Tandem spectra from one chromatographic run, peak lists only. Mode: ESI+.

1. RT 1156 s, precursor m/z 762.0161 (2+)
    (104.9922,67%)
    (105.9955,7%)
    (186.9951,100%)
    (187.9985,27%)
    (268.9144,5%)
    (268.9977,35%)
    (270.0011,16%)

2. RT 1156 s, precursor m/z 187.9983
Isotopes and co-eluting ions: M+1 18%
    (104.9922,100%)
    (105.9956,94%)

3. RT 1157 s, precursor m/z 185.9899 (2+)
    (124.9374,100%)

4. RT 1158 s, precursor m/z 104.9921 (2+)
    (60.3759,76%)
    (63.2088,78%)
    (64.0029,86%)
    (65.2311,78%)
    (95.8184,90%)
    (97.4855,90%)
    (108.4577,89%)
    (109.9360,87%)
    (115.2731,89%)
    (116.8446,100%)

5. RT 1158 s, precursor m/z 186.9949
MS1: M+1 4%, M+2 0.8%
    (104.9922,100%)

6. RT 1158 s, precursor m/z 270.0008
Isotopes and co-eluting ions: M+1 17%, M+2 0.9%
    (104.9922,100%)
    (105.9956,48%)

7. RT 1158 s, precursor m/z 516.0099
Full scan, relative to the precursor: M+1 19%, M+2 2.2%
    (104.9922,100%)
    (105.9955,20%)
    (186.9952,53%)
    (187.9986,25%)

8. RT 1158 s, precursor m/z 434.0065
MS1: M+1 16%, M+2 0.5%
    (104.9922,100%)
    (105.9956,24%)
    (186.9952,15%)
    (187.9986,10%)

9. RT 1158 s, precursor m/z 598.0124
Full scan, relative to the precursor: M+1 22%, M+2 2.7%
    (104.9922,100%)
    (105.9955,16%)
    (186.9951,75%)
    (187.9985,30%)
    (268.9977,7%)
    (270.0011,5%)

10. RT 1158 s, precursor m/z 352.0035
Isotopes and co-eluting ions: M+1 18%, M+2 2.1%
    (104.9922,100%)
    (105.9955,32%)
    (186.9951,8%)
    (187.9984,7%)

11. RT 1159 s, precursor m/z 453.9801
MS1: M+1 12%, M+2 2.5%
    (207.9719,100%)

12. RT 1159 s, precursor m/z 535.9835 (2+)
    (207.9719,100%)
    (289.9745,12%)

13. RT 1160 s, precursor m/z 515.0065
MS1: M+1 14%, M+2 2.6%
    (104.9922,100%)
    (186.9952,66%)

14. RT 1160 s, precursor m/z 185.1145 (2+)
    (59.6737,1%)
    (79.8771,1%)
    (98.3293,1%)
    (131.2248,1%)
    (133.8699,1%)
    (134.0623,1%)
    (163.6974,1%)
    (164.1664,1%)
    (175.6631,1%)
    (185.1147,100%)

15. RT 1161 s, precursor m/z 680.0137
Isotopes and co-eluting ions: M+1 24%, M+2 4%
    (104.9922,68%)
    (105.9955,9%)
    (186.9952,100%)
    (187.9986,32%)
    (268.9144,5%)
    (268.9977,25%)
    (270.0012,14%)

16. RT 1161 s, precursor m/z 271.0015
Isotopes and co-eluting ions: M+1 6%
    (104.9922,100%)
    (105.9956,12%)
    (106.9964,46%)

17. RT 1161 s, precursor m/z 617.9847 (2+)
    (207.9719,100%)
    (289.9745,34%)

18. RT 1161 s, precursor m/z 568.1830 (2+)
    (104.9922,11%)
    (128.9533,16%)
    (186.9952,4%)
    (292.9589,4%)
    (347.0940,6%)
    (365.1044,6%)
    (406.1309,5%)
    (467.1363,6%)
    (550.1740,10%)
    (568.1835,100%)

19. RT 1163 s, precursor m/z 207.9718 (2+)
    (62.9819,8%)
    (104.0082,5%)
    (106.0238,70%)
    (148.9350,55%)
    (164.9299,35%)
    (189.9614,4%)
    (207.9720,100%)

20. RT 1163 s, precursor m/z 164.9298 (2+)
    (62.9819,46%)
    (164.9299,100%)

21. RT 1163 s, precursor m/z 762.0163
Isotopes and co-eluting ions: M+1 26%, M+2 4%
    (104.9922,68%)
    (105.9955,7%)
    (186.9952,100%)
    (187.9985,28%)
    (268.9144,4%)
    (268.9977,35%)
    (270.0012,16%)

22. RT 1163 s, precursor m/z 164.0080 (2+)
    (120.9661,100%)

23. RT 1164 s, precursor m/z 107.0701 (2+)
    (63.0442,6%)
    (89.0596,100%)

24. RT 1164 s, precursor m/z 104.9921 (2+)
    (68.3579,58%)
    (73.8328,60%)
    (95.4129,59%)
    (101.6092,57%)
    (104.9922,100%)
    (109.4889,58%)
    (110.3260,60%)
    (111.8667,64%)
    (115.7495,60%)
    (119.9832,64%)

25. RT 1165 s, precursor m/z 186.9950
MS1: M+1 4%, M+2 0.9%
    (104.9922,100%)

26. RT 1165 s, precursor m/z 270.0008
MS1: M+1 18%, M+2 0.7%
    (104.9922,100%)
    (105.9956,47%)

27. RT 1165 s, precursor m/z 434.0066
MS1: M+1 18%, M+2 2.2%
    (104.9922,100%)
    (105.9956,25%)
    (186.9952,15%)
    (187.9986,10%)

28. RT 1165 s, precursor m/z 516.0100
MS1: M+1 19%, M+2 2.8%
    (104.9922,100%)
    (105.9955,19%)
    (186.9952,54%)
    (187.9985,24%)

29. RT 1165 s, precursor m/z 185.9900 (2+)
    (124.9374,100%)

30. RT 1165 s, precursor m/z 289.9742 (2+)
    (106.0238,7%)
    (148.9350,10%)
    (164.9299,8%)
    (207.9719,100%)

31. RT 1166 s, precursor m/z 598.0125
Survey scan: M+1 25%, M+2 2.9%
    (104.9922,100%)
    (105.9956,17%)
    (186.9953,77%)
    (187.9986,30%)
    (268.9978,8%)
    (270.0013,5%)

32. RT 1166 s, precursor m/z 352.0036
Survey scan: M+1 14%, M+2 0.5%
    (104.9922,100%)
    (105.9956,33%)
    (186.9953,8%)
    (187.9986,7%)

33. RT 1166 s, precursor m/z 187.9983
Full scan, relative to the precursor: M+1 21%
    (104.9922,100%)
    (105.9956,98%)
    (126.9418,5%)

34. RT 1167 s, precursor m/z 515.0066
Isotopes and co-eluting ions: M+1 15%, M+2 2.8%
    (104.9922,100%)
    (186.9952,67%)

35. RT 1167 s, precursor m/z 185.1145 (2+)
    (61.5219,1%)
    (66.8765,1%)
    (68.5236,1%)
    (69.8580,1%)
    (125.2226,1%)
    (133.4126,1%)
    (145.0495,1%)
    (145.7520,1%)
    (185.1147,100%)
    (203.7179,1%)

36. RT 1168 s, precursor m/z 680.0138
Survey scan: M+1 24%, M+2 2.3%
    (104.9922,69%)
    (105.9955,9%)
    (186.9952,100%)
    (187.9985,32%)
    (268.9144,4%)
    (268.9977,24%)
    (270.0011,14%)

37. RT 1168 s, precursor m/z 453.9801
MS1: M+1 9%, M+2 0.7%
    (207.9719,100%)

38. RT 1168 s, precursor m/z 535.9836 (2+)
    (207.9719,100%)
    (289.9745,12%)

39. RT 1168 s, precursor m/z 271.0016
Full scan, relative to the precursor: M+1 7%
    (104.9922,100%)
    (105.9956,12%)
    (106.9964,46%)

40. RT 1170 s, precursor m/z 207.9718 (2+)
    (62.9819,9%)
    (104.0082,5%)
    (106.0239,69%)
    (148.9351,58%)
    (164.9300,37%)
    (189.9614,5%)
    (207.9720,100%)

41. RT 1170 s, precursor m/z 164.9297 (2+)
    (62.9819,45%)
    (120.9662,2%)
    (164.9299,100%)

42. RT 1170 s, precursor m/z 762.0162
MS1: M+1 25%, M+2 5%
    (104.9922,66%)
    (105.9955,8%)
    (186.9952,100%)
    (187.9986,28%)
    (268.9145,4%)
    (268.9978,34%)
    (270.0013,16%)

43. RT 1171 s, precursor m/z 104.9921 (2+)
    (58.2466,95%)
    (62.1261,91%)
    (65.7766,84%)
    (83.1541,100%)
    (86.5381,87%)
    (95.1896,86%)
    (104.9924,86%)
    (106.9353,81%)
    (107.6562,78%)
    (112.3614,80%)

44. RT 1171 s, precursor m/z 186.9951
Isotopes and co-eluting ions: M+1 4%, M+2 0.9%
    (104.9923,100%)

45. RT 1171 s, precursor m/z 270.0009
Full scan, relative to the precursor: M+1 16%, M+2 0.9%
    (104.9922,100%)
    (105.9956,47%)

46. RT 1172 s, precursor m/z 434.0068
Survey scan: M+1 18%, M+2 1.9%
    (104.9922,100%)
    (105.9956,25%)
    (186.9953,15%)
    (187.9986,9%)

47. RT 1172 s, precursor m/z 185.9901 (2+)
    (124.9375,100%)

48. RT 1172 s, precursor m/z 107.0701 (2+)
    (63.0442,8%)
    (89.0596,100%)
    (107.0702,6%)

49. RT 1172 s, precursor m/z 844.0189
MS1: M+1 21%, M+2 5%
    (104.9922,49%)
    (105.9955,5%)
    (186.9952,100%)
    (187.9985,23%)
    (268.9977,55%)
    (270.0012,22%)

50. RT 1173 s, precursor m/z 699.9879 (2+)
    (207.9720,100%)
    (289.9746,66%)
    (371.9776,7%)

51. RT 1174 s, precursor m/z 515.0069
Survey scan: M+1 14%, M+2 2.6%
    (104.9922,100%)
    (186.9953,66%)

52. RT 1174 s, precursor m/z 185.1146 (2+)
    (53.3262,1%)
    (61.0973,1%)
    (73.0202,1%)
    (90.5277,1%)
    (103.6563,1%)
    (111.9861,1%)
    (152.4751,1%)
    (179.5870,1%)
    (183.2156,1%)
    (185.1148,100%)

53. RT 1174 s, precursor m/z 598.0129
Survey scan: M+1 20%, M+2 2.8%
    (104.9922,100%)
    (105.9955,16%)
    (186.9952,75%)
    (187.9986,30%)
    (268.9978,8%)
    (270.0013,6%)

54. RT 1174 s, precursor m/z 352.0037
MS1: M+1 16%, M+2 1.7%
    (104.9922,100%)
    (105.9956,33%)
    (186.9953,8%)
    (187.9986,8%)

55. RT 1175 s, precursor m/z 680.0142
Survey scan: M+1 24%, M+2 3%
    (104.9922,69%)
    (105.9955,9%)
    (186.9952,100%)
    (187.9986,33%)
    (268.9978,25%)
    (270.0013,14%)

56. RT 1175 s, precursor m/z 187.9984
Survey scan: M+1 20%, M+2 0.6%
    (104.9923,100%)
    (105.9956,99%)

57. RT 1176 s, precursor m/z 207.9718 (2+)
    (62.9819,9%)
    (104.0082,5%)
    (106.0239,72%)
    (148.9351,58%)
    (164.9300,35%)
    (189.9616,4%)
    (207.9721,100%)

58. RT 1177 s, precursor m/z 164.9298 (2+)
    (62.9819,45%)
    (164.9300,100%)

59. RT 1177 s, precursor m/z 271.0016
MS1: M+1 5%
    (104.9923,100%)
    (105.9956,11%)
    (106.9964,46%)

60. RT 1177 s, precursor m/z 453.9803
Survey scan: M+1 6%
    (207.9720,100%)

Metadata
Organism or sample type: Mus musculus
Instrument: Thermo Exactive Plus Orbitrap
This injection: method: HILIC, positive mode; material: bone marrow-derived macrophages; genotype: wild type; time: 9 h; treatment: cystine starvation plus LPS; chromatography: HILIC; XBridge BEH Amide (150 x 2.1mm, 2.5um)
Project: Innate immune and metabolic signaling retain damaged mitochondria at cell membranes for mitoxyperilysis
